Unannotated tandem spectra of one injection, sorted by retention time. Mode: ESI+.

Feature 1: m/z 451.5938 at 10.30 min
95.051 67
200.858 61
244.927 67
252.872 64
305.204 63
309.305 61
396.378 57
413.268 100
414.266 77
433.338 60

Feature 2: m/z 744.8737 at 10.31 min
273.060 8
336.834 8
413.255 13
430.916 16
492.944 8
540.883 9
545.963 9
709.373 22
741.492 100
742.497 81

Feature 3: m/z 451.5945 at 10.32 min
210.092 61
315.190 62
393.198 56
397.816 78
412.264 55
413.264 100
414.270 92
432.157 69
436.372 68
449.734 72

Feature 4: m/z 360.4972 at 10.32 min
146.073 21
158.962 76
168.978 19
195.115 27
226.949 100
282.280 25
295.181 19
312.307 20
338.702 20

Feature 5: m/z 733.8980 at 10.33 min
133.100 38
158.961 88
226.947 61
362.933 58
399.204 41
420.877 42
430.915 100
479.726 51
498.900 45
564.859 44

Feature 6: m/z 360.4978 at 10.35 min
88.882 10
158.962 59
224.972 12
226.951 100
227.963 14
325.848 11
331.055 11
331.091 11
358.325 11
358.370 12

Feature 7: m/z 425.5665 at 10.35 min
99.926 93
109.115 76
144.980 84
303.255 100
315.349 71
325.166 67
360.315 95
383.154 72
385.241 69
423.342 86

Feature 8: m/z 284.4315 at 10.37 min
143.111 62
219.989 54
241.868 63
242.032 55
243.883 80
266.284 100
267.286 75
268.299 69

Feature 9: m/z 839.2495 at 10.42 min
158.961 19
226.948 100
362.926 19
430.915 15
431.913 13
498.900 17
566.885 28
634.880 17
702.854 26
837.552 14

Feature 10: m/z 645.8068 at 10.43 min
226.947 100
304.918 56
371.161 60
396.983 73
446.888 56
464.234 73
465.203 60
508.436 67
544.368 78
642.936 56

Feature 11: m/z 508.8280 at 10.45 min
151.147 75
166.086 83
168.174 67
256.928 68
257.301 75
306.887 94
371.160 99
373.214 100
403.175 71
446.881 65

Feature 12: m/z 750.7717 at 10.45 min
151.073 6
226.948 6
362.918 7
693.349 8
709.377 100
710.382 45
711.380 44
712.378 23
713.379 6
746.832 5

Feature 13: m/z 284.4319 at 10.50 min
111.113 88
112.114 100
141.187 93
158.099 74
217.914 71
229.987 78
243.127 72
249.896 66
266.287 66
272.715 79

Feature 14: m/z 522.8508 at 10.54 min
184.889 46
185.883 32
249.911 34
270.315 100
369.322 31
429.278 30
456.846 28
464.512 32
507.480 34
520.577 36

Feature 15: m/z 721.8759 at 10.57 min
131.082 18
226.951 17
289.177 12
319.259 15
667.493 17
685.502 29
686.506 20
703.510 100
704.516 51
705.517 19

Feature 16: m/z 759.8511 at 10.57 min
158.960 100
226.947 60
268.860 46
363.939 53
404.907 55
406.755 61
498.884 49
756.464 54
756.514 59
757.046 55

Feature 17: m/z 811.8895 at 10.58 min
158.960 11
200.953 8
226.947 16
430.910 9
743.505 100
744.509 37
745.493 16
745.529 9
746.495 13
809.534 10

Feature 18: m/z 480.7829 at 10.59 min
226.946 76
228.260 100
243.281 64
256.298 68
411.112 86
413.128 64
413.265 68
435.015 74
441.293 73
478.497 73

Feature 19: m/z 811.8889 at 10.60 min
50.994 12
226.948 23
277.175 15
320.869 11
430.905 25
741.499 16
743.509 100
744.514 34
809.524 16
809.588 13

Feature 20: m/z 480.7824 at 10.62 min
188.021 85
239.239 88
241.914 100
253.146 90
256.285 83
310.898 79
320.863 83
344.933 81
389.788 85
411.225 87

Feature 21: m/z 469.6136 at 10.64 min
183.056 5
226.947 9
242.288 6
276.828 7
294.942 7
376.296 6
466.316 5
466.533 100
467.308 11
467.537 58

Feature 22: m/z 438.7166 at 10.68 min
123.963 78
216.930 76
237.154 83
242.280 85
252.163 100
257.295 94
372.972 93
436.199 98
436.482 87
437.185 74

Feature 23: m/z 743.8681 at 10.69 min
226.948 6
430.907 3
442.862 3
533.310 3
578.814 4
605.360 3
709.379 4
725.491 5
740.489 5
741.489 100

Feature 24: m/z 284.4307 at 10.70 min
103.942 100
172.051 73
216.916 78
217.124 98
222.905 92
233.901 71
243.881 61
254.903 86
259.133 71
273.734 74

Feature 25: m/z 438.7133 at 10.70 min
242.274 58
265.961 73
316.180 69
331.225 57
357.160 53
368.775 57
371.154 100
373.148 62
397.291 50
400.196 70

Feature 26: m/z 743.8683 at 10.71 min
226.950 8
494.567 3
566.909 3
608.876 3
709.379 4
739.460 3
740.154 3
740.491 3
741.490 100
741.813 3

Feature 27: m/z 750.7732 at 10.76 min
693.348 3
694.350 2
709.379 100
710.383 46
711.381 48
712.381 16
713.380 4

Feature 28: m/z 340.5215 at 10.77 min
210.112 100
252.873 63
254.284 90
278.140 80
292.749 82
321.327 84
322.318 82
338.123 80
338.333 94

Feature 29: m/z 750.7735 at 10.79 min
693.349 3
695.345 3
709.379 100
710.383 45
711.379 52
712.381 19
713.381 3

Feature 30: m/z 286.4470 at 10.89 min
118.957 6
184.878 5
218.919 14
243.880 7
245.886 6
268.301 7
268.972 6
273.047 6
281.903 7
284.294 100

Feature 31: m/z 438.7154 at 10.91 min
165.087 23
212.238 24
238.919 28
242.286 87
253.219 24
296.286 24
304.018 23
321.868 28
364.319 26
371.156 100

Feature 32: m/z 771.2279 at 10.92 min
158.960 19
226.950 100
294.930 11
362.923 28
430.912 26
498.901 31
566.883 25
634.869 30
702.855 22
710.388 13

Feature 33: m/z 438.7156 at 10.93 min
186.933 71
225.782 53
227.010 51
244.006 47
280.929 48
306.958 100
340.166 49
411.087 47
422.896 60
436.896 49

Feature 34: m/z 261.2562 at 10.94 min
98.081 100
199.015 89
251.725 96

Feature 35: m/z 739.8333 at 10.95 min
159.002 20
200.996 20
227.005 100
275.205 20
295.017 26
390.280 22
476.396 26
604.498 20
737.657 32
737.696 26

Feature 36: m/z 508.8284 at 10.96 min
112.141 27
227.007 44
228.076 27
234.958 28
303.222 31
306.966 38
374.995 29
439.253 52
441.402 88
506.690 100

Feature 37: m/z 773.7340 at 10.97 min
201.004 14
227.005 100
363.013 27
431.010 14
473.190 24
499.020 27
567.027 22
635.025 14
771.682 16
771.792 29

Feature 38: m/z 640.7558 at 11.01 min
214.149 41
226.949 100
227.954 43
430.926 42
505.882 33
611.465 30
637.408 37
637.958 32
638.461 61
638.605 50

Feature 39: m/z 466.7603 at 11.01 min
129.985 52
158.956 53
184.891 52
185.885 52
226.950 100
228.228 60
228.947 53
296.132 57
421.403 57
463.786 57

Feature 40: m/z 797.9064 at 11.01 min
226.950 100
320.864 24
430.917 24
498.897 25
519.292 60
520.295 31
566.892 26
592.815 47
712.380 32
794.530 25

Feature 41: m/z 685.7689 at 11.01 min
226.952 63
373.275 41
378.897 37
437.272 44
488.754 45
516.820 37
597.318 36
598.388 40
618.496 37
683.429 100

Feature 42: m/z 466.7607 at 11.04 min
203.031 65
214.251 65
242.245 65
243.253 65
292.959 69
329.211 60
355.020 76
362.924 100
463.298 62
464.525 76

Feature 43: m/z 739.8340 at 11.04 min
157.099 38
158.961 41
226.949 100
228.953 38
430.913 50
602.551 39
603.350 43
673.619 51
736.488 61
737.463 52

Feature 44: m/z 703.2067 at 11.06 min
158.965 18
226.949 44
294.936 8
362.923 42
430.911 100
431.917 14
498.896 45
499.899 12
566.886 17
600.491 8

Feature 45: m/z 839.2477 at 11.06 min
226.949 100
362.923 11
429.323 10
430.911 15
498.898 12
566.883 40
634.877 20
702.860 24
770.860 10
837.558 15

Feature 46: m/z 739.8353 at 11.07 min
210.106 31
226.949 100
227.952 52
444.855 34
498.892 62
615.500 31
640.455 38
736.477 36
736.532 44
737.510 39

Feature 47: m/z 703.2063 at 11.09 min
158.962 39
226.950 100
289.096 13
294.935 22
362.925 41
430.914 57
431.918 14
432.915 13
498.900 25
566.881 29

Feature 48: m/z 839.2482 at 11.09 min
158.963 17
226.949 100
227.949 11
294.937 10
362.926 18
430.913 28
566.891 49
634.877 11
702.861 21
735.468 10

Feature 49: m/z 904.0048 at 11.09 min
158.960 25
226.949 100
362.924 17
430.912 43
438.504 17
566.882 20
634.878 24
702.859 16
703.861 16
770.841 25

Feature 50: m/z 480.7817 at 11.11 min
218.795 24
228.228 47
256.263 74
265.190 27
282.317 25
412.995 25
415.113 25
436.994 26
441.295 100
478.773 28

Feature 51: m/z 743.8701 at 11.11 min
158.963 28
332.843 17
336.922 18
362.944 28
431.934 18
484.405 17
709.381 51
740.468 18
741.419 21
741.486 100

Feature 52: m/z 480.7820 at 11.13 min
127.062 45
226.948 51
228.230 43
233.072 47
256.268 45
370.709 52
441.295 100
464.891 46
477.485 44
478.261 56

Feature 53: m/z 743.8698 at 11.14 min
158.963 27
226.954 57
228.947 21
364.236 27
371.176 23
472.918 20
517.500 20
723.513 21
740.473 23
741.501 100

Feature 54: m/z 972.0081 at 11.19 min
226.950 29
294.938 10
362.924 20
494.559 17
495.568 14
566.897 8
702.865 12
835.551 100
836.560 51
837.561 14

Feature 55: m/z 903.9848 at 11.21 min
226.951 31
362.925 10
430.916 18
579.316 14
634.875 21
835.554 100
836.558 60
837.563 23
857.532 15
859.542 10

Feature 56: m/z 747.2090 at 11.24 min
447.894 2
524.813 2
653.314 3
709.379 100
710.383 40
711.375 22
743.500 2
744.507 2

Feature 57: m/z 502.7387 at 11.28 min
184.887 20
226.949 100
228.956 18
320.862 31
362.929 50
430.912 18
431.907 20
496.566 20
500.390 21
500.514 19

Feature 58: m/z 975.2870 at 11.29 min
226.948 75
362.927 28
430.914 31
494.564 100
495.568 25
566.901 15
702.867 28
770.857 16
838.830 21
972.558 14

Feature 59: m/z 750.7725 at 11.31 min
226.951 7
693.352 6
695.346 5
709.382 100
709.474 4
710.385 55
711.380 56
712.384 17
713.381 8
746.846 4

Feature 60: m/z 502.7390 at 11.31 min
158.966 49
184.885 65
185.892 44
226.949 66
252.880 43
365.175 43
437.270 46
500.327 63
500.357 43
500.509 100

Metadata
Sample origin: Cyanobacteria
MS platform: maXis
Preparation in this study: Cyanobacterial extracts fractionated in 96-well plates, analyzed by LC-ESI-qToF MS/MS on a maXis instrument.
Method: LC-ESI-qToF MS/MS, maXis
Data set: Cyanobacteria
